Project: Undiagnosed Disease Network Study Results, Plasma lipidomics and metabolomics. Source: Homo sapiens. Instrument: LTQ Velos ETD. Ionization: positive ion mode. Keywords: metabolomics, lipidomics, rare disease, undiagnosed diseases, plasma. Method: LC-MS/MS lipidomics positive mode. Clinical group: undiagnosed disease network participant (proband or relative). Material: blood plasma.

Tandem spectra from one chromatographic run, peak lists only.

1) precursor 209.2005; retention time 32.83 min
191.150	554
182.120	317
168.042	45
166.945	349
153.171	96
152.091	56
148.947	999
139.000	438

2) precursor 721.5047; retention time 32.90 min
704.615	550
703.600	729
702.833	387
685.410	451
676.326	227
664.356	147
663.353	622
661.570	373
660.803	219
639.054	641
636.944	172
636.317	999
627.658	192
606.234	334
605.327	232
597.489	716
594.342	199
579.825	158
463.257	209
441.184	176
374.771	174
331.411	180

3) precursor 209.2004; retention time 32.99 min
190.993	594
167.071	392
153.202	80
148.954	999
139.102	296
100.115	102

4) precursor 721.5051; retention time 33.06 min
703.587	429
702.758	115
702.085	227
694.606	102
687.525	153
685.664	104
684.825	131
677.453	112
663.486	391
662.718	308
660.871	530
639.699	275
636.421	999
623.327	140
605.089	138
597.255	198
595.322	228
491.058	94
469.079	101
466.424	97
397.280	114
327.113	101

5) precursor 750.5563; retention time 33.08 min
733.404	99
732.338	169
693.444	67
692.457	263
691.162	47
690.290	49
668.167	67
665.362	60
663.336	999
634.843	44
633.748	46
632.863	43
626.449	114
607.329	123
553.109	50

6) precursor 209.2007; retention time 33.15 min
190.998	700
166.943	458
153.170	42
152.112	55
149.967	41
148.950	999
139.094	400

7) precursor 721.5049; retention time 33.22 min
703.746	999
702.527	650
685.535	476
663.417	373
662.548	287
661.585	677
658.628	291
642.254	550
640.052	227
636.546	905
605.445	298
603.145	274
597.521	875
595.422	332
594.481	406
592.808	229
585.708	249
581.482	642
529.272	242
427.418	375
397.267	407
351.354	243

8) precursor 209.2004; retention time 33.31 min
191.000	671
190.080	61
182.092	251
168.087	45
167.057	422
166.083	55
149.003	999
139.123	270

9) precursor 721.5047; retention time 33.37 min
715.303	258
703.637	997
679.860	247
673.116	218
664.638	412
663.961	327
663.244	999
661.317	301
642.804	217
636.120	907
623.893	266
617.654	300
616.791	214
604.129	279
602.877	492
595.353	367
594.356	243
578.427	206
537.325	237
505.218	229
481.096	302
397.328	650

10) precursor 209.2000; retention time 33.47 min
190.965	546
182.126	363
167.007	434
153.110	75
148.929	999
139.077	251

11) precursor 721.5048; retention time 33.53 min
704.372	917
703.528	894
702.606	310
663.245	419
661.635	649
644.861	257
640.050	418
639.415	355
638.569	391
637.081	252
636.332	999
635.444	306
605.147	389
603.978	268
603.232	550
597.461	468
595.217	370
580.407	402
579.418	451
454.871	492
442.395	200
397.173	470

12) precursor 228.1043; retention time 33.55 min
222.945	61
211.267	706
210.218	399
193.103	63
187.883	93
187.078	999
186.204	358
184.008	69
182.035	108
181.003	44
168.095	72
157.181	73
142.131	367
125.978	47
125.125	110
123.103	57
122.095	117
115.126	136
108.086	141
104.044	74
86.078	42
69.047	80
